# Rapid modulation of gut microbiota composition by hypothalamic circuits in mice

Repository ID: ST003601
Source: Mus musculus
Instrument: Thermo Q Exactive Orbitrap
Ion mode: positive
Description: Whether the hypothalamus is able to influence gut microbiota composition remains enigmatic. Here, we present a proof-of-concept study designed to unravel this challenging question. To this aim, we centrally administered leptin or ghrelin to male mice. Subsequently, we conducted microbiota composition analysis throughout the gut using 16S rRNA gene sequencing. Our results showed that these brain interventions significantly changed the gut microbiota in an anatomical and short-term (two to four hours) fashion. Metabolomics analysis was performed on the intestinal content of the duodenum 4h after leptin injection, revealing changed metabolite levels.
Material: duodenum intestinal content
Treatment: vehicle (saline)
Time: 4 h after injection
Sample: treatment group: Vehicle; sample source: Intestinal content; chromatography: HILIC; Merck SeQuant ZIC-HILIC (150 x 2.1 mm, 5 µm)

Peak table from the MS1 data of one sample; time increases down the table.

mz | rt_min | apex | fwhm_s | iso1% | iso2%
290.284 | 3.17 | 8.5e5 | 10 | - | -
102.091 | 3.17 | 8.3e5 | 128 | 7 | -
67.042 | 3.17 | 3.6e5 | 52 | - | -
283.103 | 3.17 | 3.5e5 | 16 | - | -
308.221 | 3.17 | 1.2e5 | 10 | - | -
106.052 | 3.17 | 9.2e4 | 35 | - | -
357.355 | 3.17 | 8.6e4 | 98 | - | -
272.123 | 3.17 | 7.7e4 | 13 | - | -
86.023 | 3.17 | 5.5e4 | 128 | - | -
496.308 | 3.22 | 1.7e6 | 13 | 31 | -
514.283 | 3.22 | 1.4e6 | 19 | 27 | 5
496.272 | 3.22 | 1.0e6 | 26 | 34 | -
375.187 | 3.22 | 7.1e5 | 13 | - | -
510.328 | 3.22 | 5.6e5 | 13 | - | -
371.228 | 3.22 | 3.8e5 | 42 | - | -
304.150 | 3.22 | 2.7e5 | 26 | - | -
288.155 | 3.22 | 1.8e5 | 13 | - | -
143.081 | 3.22 | 1.1e5 | 26 | - | -
157.097 | 3.22 | 9.3e4 | 22 | - | -
303.171 | 3.22 | 9.2e4 | 19 | - | -
212.139 | 3.22 | 8.6e4 | 32 | - | -
537.298 | 3.22 | 7.6e4 | 16 | - | -
637.467 | 3.22 | 7.5e4 | 32 | - | -
298.346 | 3.28 | 3.5e5 | 10 | - | -
240.196 | 3.28 | 2.4e5 | 13 | - | -
357.176 | 3.28 | 4.7e4 | 23 | - | -
61.027 | 3.33 | 1.5e6 | 10 | - | -
72.081 | 3.33 | 4.5e5 | 39 | 11 | -
560.336 | 3.33 | 4.1e5 | 16 | 25 | -
103.063 | 3.33 | 3.6e5 | 13 | - | -
574.316 | 3.33 | 3.6e5 | 13 | - | -
152.070 | 3.33 | 1.6e5 | 16 | - | -
348.325 | 3.33 | 7.7e4 | 23 | - | -
527.368 | 3.33 | 7.5e4 | 16 | - | -
78.066 | 3.33 | 6.4e4 | 13 | - | -
61.053 | 3.38 | 7.9e5 | 13 | - | -
529.294 | 3.38 | 3.5e5 | 16 | 33 | -
61.035 | 3.38 | 2.0e5 | 13 | - | -
130.061 | 3.38 | 6.3e4 | 16 | - | -
242.138 | 3.38 | 4.1e4 | 19 | - | -
201.991 | 3.38 | 3.7e4 | 19 | - | -
500.358 | 3.38 | 3.3e4 | 32 | - | -
151.061 | 3.43 | 1.6e6 | 19 | - | -
130.159 | 3.43 | 1.5e6 | 19 | - | -
515.314 | 3.43 | 1.4e6 | 16 | 26 | -
320.127 | 3.43 | 9.6e5 | 13 | - | -
118.086 | 3.43 | 9.4e5 | 88 | - | -
357.213 | 3.43 | 3.3e5 | 16 | - | -
498.289 | 3.43 | 3.2e5 | 16 | - | -
714.506 | 3.43 | 2.9e5 | 23 | 43 | -
210.149 | 3.43 | 2.7e5 | 13 | - | -
517.293 | 3.43 | 2.2e5 | 13 | - | -
168.065 | 3.43 | 2.1e5 | 49 | - | -
480.277 | 3.43 | 2.1e5 | 16 | 27 | -
442.367 | 3.43 | 1.7e5 | 16 | - | -
428.352 | 3.43 | 1.5e5 | 10 | - | -
270.315 | 3.43 | 1.5e5 | 13 | - | -
113.071 | 3.43 | 1.4e5 | 19 | - | -
397.244 | 3.43 | 1.4e5 | 16 | - | -
361.153 | 3.43 | 1.1e5 | 13 | - | -
401.203 | 3.43 | 1.1e5 | 16 | - | -
387.169 | 3.43 | 6.6e4 | 13 | - | -
698.353 | 3.43 | 6.2e4 | 32 | - | -
740.520 | 3.43 | 4.4e4 | 39 | - | -
766.536 | 3.43 | 4.2e4 | 29 | - | -
372.310 | 3.43 | 3.5e4 | 59 | - | -
368.352 | 3.49 | 9.3e5 | 13 | 23 | -
423.198 | 3.49 | 6.5e5 | 16 | 23 | -
486.233 | 3.49 | 6.0e5 | 13 | 32 | -
190.071 | 3.49 | 5.3e5 | 16 | - | -
240.036 | 3.49 | 4.8e5 | 19 | - | -
370.368 | 3.49 | 3.9e5 | 16 | 24 | -
130.050 | 3.49 | 2.6e5 | 19 | - | -
283.103 | 3.49 | 2.4e5 | 13 | - | -
208.064 | 3.49 | 1.8e5 | 13 | - | -
742.538 | 3.49 | 1.6e5 | 29 | 54 | 19
176.038 | 3.49 | 1.4e5 | 23 | - | -
227.102 | 3.49 | 8.7e4 | 39 | - | -
366.336 | 3.54 | 1.0e6 | 13 | - | -
139.050 | 3.54 | 9.5e5 | 13 | - | -
232.181 | 3.54 | 8.3e5 | 19 | - | -
272.124 | 3.54 | 5.0e5 | 16 | - | -
286.310 | 3.54 | 3.0e5 | 13 | - | -
126.066 | 3.54 | 3.0e5 | 16 | - | -
320.294 | 3.54 | 2.6e5 | 19 | - | -
104.053 | 3.54 | 1.7e5 | 16 | - | -
148.060 | 3.54 | 1.4e5 | 13 | - | -
340.321 | 3.54 | 1.1e5 | 13 | - | -
81.047 | 3.54 | 9.9e4 | 88 | - | -
716.521 | 3.54 | 9.2e4 | 33 | - | -
373.208 | 3.54 | 9.1e4 | 26 | - | -
244.129 | 3.54 | 7.5e4 | 20 | - | -
656.398 | 3.54 | 7.5e4 | 16 | - | -
162.128 | 3.54 | 6.9e4 | 29 | - | -
364.320 | 3.54 | 6.8e4 | 16 | - | -
207.185 | 3.54 | 6.4e4 | 20 | - | -
700.336 | 3.54 | 4.9e4 | 13 | - | -
413.239 | 3.54 | 4.6e4 | 13 | - | -
111.092 | 3.54 | 3.3e4 | 65 | - | -
256.263 | 3.60 | 7.3e5 | 13 | - | -
